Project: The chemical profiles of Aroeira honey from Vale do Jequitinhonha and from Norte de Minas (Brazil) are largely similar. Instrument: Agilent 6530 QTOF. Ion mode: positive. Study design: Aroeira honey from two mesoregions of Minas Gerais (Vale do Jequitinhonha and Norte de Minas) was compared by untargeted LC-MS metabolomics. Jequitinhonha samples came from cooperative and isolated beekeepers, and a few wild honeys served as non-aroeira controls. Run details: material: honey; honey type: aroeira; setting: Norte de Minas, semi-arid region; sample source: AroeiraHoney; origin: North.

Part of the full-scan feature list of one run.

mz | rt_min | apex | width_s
394.171 | 3.25 | 1.1e3 | 6
128.986 | 3.25 | 1.1e3 | 11
246.134 | 3.26 | 1.6e3 | 15
353.305 | 3.26 | 1.2e3 | 5
385.096 | 3.26 | 1.2e3 | 6
249.045 | 3.27 | 1.6e3 | 3
198.115 | 3.27 | 1.4e3 | 5
149.059 | 3.29 | 1.3e3 | 3
259.079 | 3.31 | 2.5e3 | 6
232.128 | 3.31 | 2.3e3 | 4
190.143 | 3.31 | 1.1e3 | 5
180.975 | 3.32 | 1.5e3 | 25
301.017 | 3.32 | 1.1e3 | 3
367.107 | 3.33 | 1.1e3 | 6
464.375 | 3.34 | 3.3e3 | 3
172.097 | 3.34 | 2.9e3 | 3
187.021 | 3.34 | 1.6e3 | 6
142.087 | 3.34 | 1.6e3 | 4
126.092 | 3.34 | 1.5e3 | 4
184.097 | 3.34 | 1.1e3 | 6
361.110 | 3.35 | 1.8e3 | 7
216.979 | 3.36 | 1.5e3 | 20
187.061 | 3.36 | 1.4e3 | 4
279.038 | 3.36 | 1.3e3 | 5
381.076 | 3.36 | 1.1e3 | 4
442.192 | 3.36 | 5.0e3 | 3
200.129 | 3.36 | 4.5e3 | 4
130.087 | 3.36 | 3.2e3 | 3
424.183 | 3.36 | 2.1e3 | 3
186.113 | 3.36 | 2.0e3 | 3
201.008 | 3.36 | 1.9e3 | 17
116.108 | 3.36 | 1.3e3 | 4
162.074 | 3.36 | 1.3e3 | 5
310.140 | 3.36 | 1.2e3 | 4
126.055 | 3.36 | 1.2e3 | 4
156.960 | 3.36 | 1.1e3 | 6
363.090 | 3.37 | 5.2e3 | 3
130.051 | 3.37 | 4.8e3 | 2
312.112 | 3.37 | 3.5e3 | 4
333.116 | 3.37 | 3.2e3 | 3
231.084 | 3.37 | 3.1e3 | 3
324.156 | 3.37 | 3.0e3 | 3
182.083 | 3.37 | 2.6e3 | 3
144.066 | 3.37 | 2.5e3 | 3
437.129 | 3.37 | 2.4e3 | 3
180.067 | 3.37 | 2.2e3 | 2
380.191 | 3.37 | 2.2e3 | 3
140.107 | 3.37 | 1.9e3 | 3
344.135 | 3.37 | 1.8e3 | 2
292.148 | 3.37 | 1.7e3 | 3
130.123 | 3.37 | 1.5e3 | 2
317.120 | 3.37 | 1.5e3 | 3
107.051 | 3.37 | 1.2e3 | 5
286.093 | 3.37 | 1.2e3 | 5
130.995 | 3.37 | 1.1e3 | 14
510.114 | 3.37 | 1.1e3 | 2
399.141 | 3.38 | 5.2e3 | 3
274.093 | 3.38 | 4.6e3 | 4
158.117 | 3.38 | 4.1e3 | 3
160.134 | 3.38 | 3.2e3 | 3
226.073 | 3.38 | 3.0e3 | 2
276.091 | 3.38 | 2.5e3 | 4
114.055 | 3.38 | 2.1e3 | 3
331.101 | 3.38 | 1.5e3 | 5
150.058 | 3.38 | 1.5e3 | 3
143.019 | 3.38 | 1.2e3 | 8
215.016 | 3.38 | 1.1e3 | 4
112.991 | 3.38 | 1.1e3 | 10
158.061 | 3.38 | 1.1e3 | 3
303.106 | 3.39 | 2.1e3 | 3
159.068 | 3.39 | 1.6e3 | 3
290.161 | 3.39 | 1.5e3 | 4
398.155 | 3.39 | 1.4e3 | 3
305.084 | 3.39 | 1.1e3 | 5
160.076 | 3.39 | 1.1e3 | 3
185.042 | 3.39 | 1.1e3 | 5
102.128 | 3.40 | 1.6e3 | 11
122.097 | 3.41 | 1.9e3 | 4
232.132 | 3.41 | 1.9e3 | 9
109.944 | 3.41 | 1.7e3 | 6
158.155 | 3.41 | 1.7e3 | 5
146.082 | 3.41 | 1.6e3 | 8
114.997 | 3.41 | 1.2e3 | 5
125.928 | 3.41 | 1.1e3 | 5
106.066 | 3.41 | 4.7e3 | 5
137.965 | 3.41 | 1.1e3 | 10
152.070 | 3.42 | 1.6e3 | 10
252.958 | 3.42 | 1.3e3 | 17
122.967 | 3.43 | 1.5e3 | 13
329.174 | 3.44 | 1.3e3 | 16
275.108 | 3.44 | 1.1e3 | 7
116.071 | 3.45 | 4.9e3 | 6
134.061 | 3.45 | 3.4e3 | 7
118.919 | 3.45 | 2.6e3 | 22
140.958 | 3.46 | 1.5e3 | 30
100.955 | 3.46 | 1.3e3 | 6
107.049 | 3.47 | 1.9e3 | 8
134.894 | 3.48 | 1.3e3 | 10
176.082 | 3.48 | 1.1e3 | 6
441.801 | 3.48 | 1.1e3 | 20
174.991 | 3.49 | 1.1e3 | 11
353.307 | 3.51 | 1.3e3 | 8
121.030 | 3.52 | 2.1e3 | 14
114.948 | 3.52 | 1.8e3 | 15
141.002 | 3.52 | 1.1e3 | 8
167.032 | 3.52 | 1.2e3 | 14
152.904 | 3.53 | 1.5e3 | 16
169.006 | 3.53 | 1.2e3 | 6
156.959 | 3.53 | 1.1e3 | 8
237.151 | 3.54 | 1.2e3 | 11
381.145 | 3.56 | 2.4e3 | 32
314.089 | 3.57 | 1.1e3 | 5
185.044 | 3.57 | 1.1e3 | 7
200.131 | 3.57 | 1.1e3 | 7
441.800 | 3.58 | 1.1e3 | 5
303.072 | 3.59 | 1.2e3 | 6
152.983 | 3.61 | 1.5e3 | 57
112.955 | 3.62 | 1.8e3 | 11
109.944 | 3.63 | 1.9e3 | 3
122.965 | 3.63 | 1.9e3 | 6
125.928 | 3.63 | 1.2e3 | 4
122.097 | 3.63 | 3.5e3 | 3
419.316 | 3.63 | 1.1e3 | 17
127.074 | 3.63 | 1.1e3 | 7
244.942 | 3.64 | 1.7e3 | 64
234.988 | 3.64 | 1.1e3 | 5
167.033 | 3.65 | 1.2e3 | 14
381.145 | 3.67 | 2.2e3 | 26
314.086 | 3.69 | 2.2e3 | 10
116.931 | 3.69 | 1.4e3 | 24
238.072 | 3.69 | 1.2e3 | 7
256.082 | 3.69 | 1.1e3 | 4
174.991 | 3.70 | 1.3e3 | 20
303.069 | 3.71 | 1.7e3 | 13
186.969 | 3.73 | 1.1e3 | 10
250.087 | 3.73 | 1.1e3 | 20
353.303 | 3.73 | 1.1e3 | 7
137.046 | 3.74 | 3.5e3 | 8
144.981 | 3.74 | 1.2e3 | 33
128.071 | 3.75 | 2.0e3 | 4
112.956 | 3.75 | 1.6e3 | 10
109.944 | 3.79 | 1.4e3 | 5
145.051 | 3.79 | 1.1e3 | 8
122.096 | 3.79 | 2.3e3 | 4
297.241 | 3.79 | 1.7e3 | 5
122.966 | 3.79 | 1.4e3 | 6
105.070 | 3.79 | 1.1e3 | 11
279.159 | 3.80 | 1.7e3 | 22
329.085 | 3.81 | 1.4e3 | 20
137.965 | 3.81 | 1.3e3 | 5
116.071 | 3.83 | 2.6e3 | 7
167.035 | 3.84 | 1.2e3 | 13
134.942 | 3.84 | 1.1e3 | 24
110.070 | 3.84 | 1.9e3 | 16
130.993 | 3.84 | 1.2e3 | 9
265.026 | 3.85 | 1.8e3 | 6
120.954 | 3.88 | 2.3e3 | 116
141.002 | 3.88 | 1.2e3 | 8
275.111 | 3.89 | 4.8e3 | 10
166.960 | 3.89 | 1.5e3 | 26
198.929 | 3.89 | 1.1e3 | 14
219.018 | 3.90 | 1.1e3 | 12
316.994 | 3.90 | 1.1e3 | 7
113.034 | 3.91 | 2.7e3 | 7
179.071 | 3.91 | 1.2e3 | 26
130.051 | 3.92 | 2.6e3 | 6
104.009 | 3.94 | 1.6e3 | 22
110.009 | 3.94 | 1.5e3 | 5
144.067 | 3.95 | 1.1e3 | 8
142.906 | 3.95 | 1.1e3 | 15
303.147 | 3.96 | 1.2e3 | 6
297.243 | 3.98 | 1.7e3 | 6
137.046 | 3.99 | 3.0e3 | 8
126.949 | 3.99 | 1.3e3 | 12
149.060 | 4.00 | 1.8e3 | 7
315.155 | 4.00 | 1.6e3 | 7
126.965 | 4.00 | 1.1e3 | 7
140.986 | 4.01 | 1.3e3 | 23
145.050 | 4.02 | 1.1e3 | 18
180.974 | 4.04 | 1.1e3 | 5
193.929 | 4.04 | 1.1e3 | 11
128.071 | 4.05 | 1.3e3 | 15
116.976 | 4.06 | 4.9e3 | 130
232.134 | 4.06 | 2.5e3 | 74
140.959 | 4.06 | 2.0e3 | 15
419.317 | 4.06 | 1.2e3 | 18
276.147 | 4.07 | 1.2e3 | 5
109.944 | 4.09 | 2.2e3 | 4
122.967 | 4.09 | 1.7e3 | 20
152.903 | 4.09 | 1.7e3 | 41
125.928 | 4.09 | 1.1e3 | 4
122.097 | 4.10 | 2.4e3 | 4
138.965 | 4.11 | 2.3e3 | 51
158.995 | 4.11 | 1.3e3 | 14
407.115 | 4.12 | 1.1e3 | 12
175.918 | 4.14 | 1.1e3 | 14
303.144 | 4.17 | 1.6e3 | 4
140.955 | 4.17 | 1.5e3 | 10
179.069 | 4.17 | 1.4e3 | 8
441.298 | 4.17 | 1.1e3 | 41
325.273 | 4.17 | 1.1e3 | 9
113.060 | 4.17 | 1.1e3 | 9
391.285 | 4.17 | 3.2e3 | 75
393.298 | 4.17 | 3.0e3 | 13
329.173 | 4.17 | 2.7e3 | 6
297.240 | 4.17 | 2.2e3 | 4
279.160 | 4.17 | 2.2e3 | 8
315.157 | 4.17 | 2.1e3 | 6
353.303 | 4.17 | 1.6e3 | 27
111.045 | 4.17 | 1.4e3 | 10
114.949 | 4.17 | 1.3e3 | 7
943.987 | 4.17 | 1.3e3 | 5
215.140 | 4.17 | 1.1e3 | 12
161.095 | 4.17 | 1.1e3 | 7
113.035 | 4.18 | 3.2e3 | 5
943.995 | 4.18 | 1.5e3 | 8
122.054 | 4.19 | 1.1e3 | 4
275.111 | 4.20 | 4.5e3 | 11
113.964 | 4.22 | 3.0e3 | 17
138.965 | 4.22 | 2.7e3 | 30
337.042 | 4.22 | 1.7e3 | 5
275.010 | 4.22 | 1.1e3 | 4
100.933 | 4.23 | 2.3e3 | 57
337.045 | 4.23 | 1.6e3 | 10
156.981 | 4.24 | 4.7e3 | 8
140.959 | 4.24 | 1.4e3 | 8
254.959 | 4.24 | 1.1e3 | 5
269.105 | 4.25 | 1.6e3 | 4
219.049 | 4.25 | 1.2e3 | 2
144.102 | 4.25 | 1.1e3 | 12
316.995 | 4.26 | 1.3e3 | 24
414.271 | 4.27 | 2.3e3 | 94
365.107 | 4.27 | 1.6e3 | 9
216.125 | 4.29 | 1.4e3 | 20
126.950 | 4.30 | 1.1e3 | 29
109.943 | 4.32 | 3.3e3 | 4
122.097 | 4.33 | 5.1e3 | 2
121.029 | 4.33 | 3.9e3 | 6
279.160 | 4.33 | 2.7e3 | 10
297.241 | 4.33 | 2.6e3 | 5
315.157 | 4.33 | 2.3e3 | 3
109.945 | 4.33 | 2.3e3 | 4
579.291 | 4.33 | 1.3e3 | 2
129.055 | 4.33 | 1.1e3 | 4
125.930 | 4.33 | 1.1e3 | 4
227.237 | 4.33 | 1.1e3 | 5
273.183 | 4.34 | 1.6e3 | 5
245.079 | 4.34 | 1.4e3 | 6
441.802 | 4.34 | 1.2e3 | 13
325.273 | 4.34 | 1.2e3 | 8
174.993 | 4.35 | 1.1e3 | 16
924.010 | 4.36 | 1.3e3 | 7
134.943 | 4.37 | 1.1e3 | 4
137.065 | 4.38 | 1.5e3 | 5
114.947 | 4.38 | 1.2e3 | 5
204.054 | 4.40 | 1.1e3 | 7
273.095 | 4.41 | 2.2e3 | 10
140.957 | 4.41 | 1.6e3 | 17
140.987 | 4.41 | 1.4e3 | 13
167.034 | 4.42 | 1.7e3 | 40
170.996 | 4.42 | 1.7e3 | 32
109.944 | 4.42 | 1.1e3 | 7
254.995 | 4.45 | 1.5e3 | 9
174.991 | 4.45 | 1.1e3 | 5
392.289 | 4.46 | 1.3e3 | 29
135.080 | 4.46 | 1.1e3 | 8
126.967 | 4.47 | 1.3e3 | 21
419.317 | 4.48 | 1.2e3 | 19
132.102 | 4.50 | 2.3e3 | 8
124.992 | 4.53 | 1.1e3 | 11
174.991 | 4.55 | 1.3e3 | 3
294.154 | 4.56 | 4.0e3 | 7
216.124 | 4.57 | 1.2e3 | 12
116.931 | 4.58 | 1.4e3 | 17
122.097 | 4.60 | 4.0e3 | 3
161.062 | 4.60 | 2.7e3 | 21
329.173 | 4.60 | 2.6e3 | 5
109.945 | 4.60 | 2.0e3 | 3
255.270 | 4.60 | 1.9e3 | 5
579.293 | 4.60 | 1.5e3 | 4
125.929 | 4.60 | 1.3e3 | 2
179.070 | 4.60 | 1.3e3 | 19
124.039 | 4.60 | 1.1e3 | 5
121.029 | 4.61 | 4.5e3 | 5
315.156 | 4.61 | 2.9e3 | 5
297.241 | 4.61 | 2.5e3 | 6
105.034 | 4.61 | 1.1e3 | 5
104.009 | 4.61 | 1.1e3 | 9
924.013 | 4.61 | 1.1e3 | 6
109.101 | 4.62 | 1.9e3 | 3
223.098 | 4.62 | 1.1e3 | 4
414.267 | 4.64 | 2.1e3 | 6
271.264 | 4.64 | 1.1e3 | 4
219.049 | 4.65 | 1.2e3 | 20
167.036 | 4.65 | 1.4e3 | 5
134.942 | 4.65 | 1.3e3 | 14
122.052 | 4.65 | 1.2e3 | 3
353.307 | 4.67 | 1.1e3 | 8
140.959 | 4.68 | 1.7e3 | 9
149.063 | 4.72 | 1.2e3 | 6
250.087 | 4.72 | 1.2e3 | 18
236.150 | 4.72 | 1.2e3 | 10
140.956 | 4.73 | 1.7e3 | 9
114.970 | 4.74 | 1.2e3 | 5
366.116 | 4.75 | 2.5e3 | 22
295.160 | 4.75 | 1.8e3 | 18
346.143 | 4.75 | 1.5e3 | 6
346.139 | 4.76 | 1.4e3 | 7
270.968 | 4.76 | 1.1e3 | 4
127.075 | 4.77 | 1.3e3 | 10
126.969 | 4.77 | 1.2e3 | 10
230.139 | 4.78 | 3.2e3 | 13
166.959 | 4.78 | 1.4e3 | 64
118.919 | 4.79 | 4.2e3 | 75
298.129 | 4.82 | 2.0e3 | 7
308.113 | 4.82 | 4.0e3 | 26
122.967 | 4.83 | 2.1e3 | 8
219.076 | 4.83 | 1.4e3 | 10
122.097 | 4.84 | 2.6e3 | 5
109.944 | 4.84 | 2.4e3 | 3
329.174 | 4.84 | 1.8e3 | 5
297.243 | 4.84 | 1.4e3 | 3
125.929 | 4.84 | 1.2e3 | 3
157.008 | 4.84 | 1.1e3 | 3
237.087 | 4.85 | 4.3e3 | 7
234.148 | 4.86 | 1.1e3 | 16
128.049 | 4.87 | 1.3e3 | 9
346.137 | 4.88 | 1.1e3 | 4
248.150 | 4.89 | 2.2e3 | 23
328.130 | 4.89 | 1.9e3 | 12
280.118 | 4.90 | 2.7e3 | 11
142.123 | 4.91 | 1.3e3 | 9
350.084 | 4.91 | 1.2e3 | 5
236.151 | 4.91 | 1.1e3 | 8
311.116 | 4.92 | 1.3e3 | 7
365.110 | 4.93 | 1.9e3 | 6
119.083 | 4.93 | 1.2e3 | 5
330.085 | 4.93 | 1.1e3 | 2
132.102 | 4.94 | 3.6e3 | 8
353.302 | 4.94 | 1.2e3 | 9
128.071 | 4.96 | 2.1e3 | 11
110.068 | 4.96 | 1.3e3 | 6
226.044 | 4.97 | 1.4e3 | 4
109.065 | 4.98 | 3.0e3 | 10
282.134 | 4.98 | 3.0e3 | 32
108.081 | 4.98 | 1.1e3 | 10
118.065 | 4.98 | 4.0e3 | 8
107.049 | 4.98 | 3.9e3 | 9
100.933 | 4.98 | 2.0e3 | 59
122.065 | 4.98 | 1.4e3 | 4
207.031 | 4.98 | 1.1e3 | 7
329.085 | 4.99 | 4.7e3 | 8
220.029 | 4.99 | 2.5e3 | 8
226.046 | 4.99 | 1.6e3 | 4
105.045 | 4.99 | 1.6e3 | 5
271.978 | 4.99 | 1.2e3 | 5
316.138 | 4.99 | 1.2e3 | 25
365.105 | 5.00 | 2.3e3 | 13
103.054 | 5.01 | 2.4e3 | 10
122.024 | 5.01 | 2.0e3 | 8
144.102 | 5.01 | 1.7e3 | 17
316.993 | 5.01 | 1.1e3 | 10
232.154 | 5.03 | 2.5e3 | 5
158.997 | 5.03 | 1.2e3 | 4
114.948 | 5.03 | 1.1e3 | 3
346.141 | 5.03 | 1.1e3 | 11
244.942 | 5.04 | 1.8e3 | 31
216.125 | 5.05 | 1.2e3 | 6
167.034 | 5.07 | 1.8e3 | 22
300.145 | 5.08 | 2.3e3 | 34
216.123 | 5.08 | 1.1e3 | 10
273.094 | 5.09 | 3.1e3 | 12
138.964 | 5.09 | 2.3e3 | 50
265.023 | 5.09 | 2.1e3 | 18
152.901 | 5.09 | 1.4e3 | 3
141.959 | 5.09 | 1.4e3 | 31
279.158 | 5.10 | 1.9e3 | 12
109.943 | 5.10 | 1.8e3 | 3
126.968 | 5.10 | 1.3e3 | 26
122.097 | 5.11 | 2.7e3 | 3
136.931 | 5.12 | 5.0e3 | 191
140.959 | 5.12 | 1.5e3 | 6
273.183 | 5.12 | 1.2e3 | 3
392.290 | 5.12 | 1.2e3 | 15
111.044 | 5.13 | 1.2e3 | 20
326.171 | 5.14 | 1.3e3 | 4
230.140 | 5.15 | 4.0e3 | 20
241.157 | 5.15 | 1.5e3 | 8
278.150 | 5.15 | 1.1e3 | 10
275.110 | 5.16 | 3.8e3 | 11
115.039 | 5.16 | 1.1e3 | 16
924.012 | 5.16 | 1.1e3 | 8
258.134 | 5.17 | 3.3e3 | 39
105.033 | 5.17 | 1.3e3 | 3
143.033 | 5.18 | 2.1e3 | 14
229.155 | 5.19 | 4.7e3 | 62
142.906 | 5.19 | 1.1e3 | 4
189.066 | 5.21 | 2.3e3 | 5
506.187 | 5.23 | 2.5e3 | 10
231.142 | 5.23 | 1.1e3 | 7
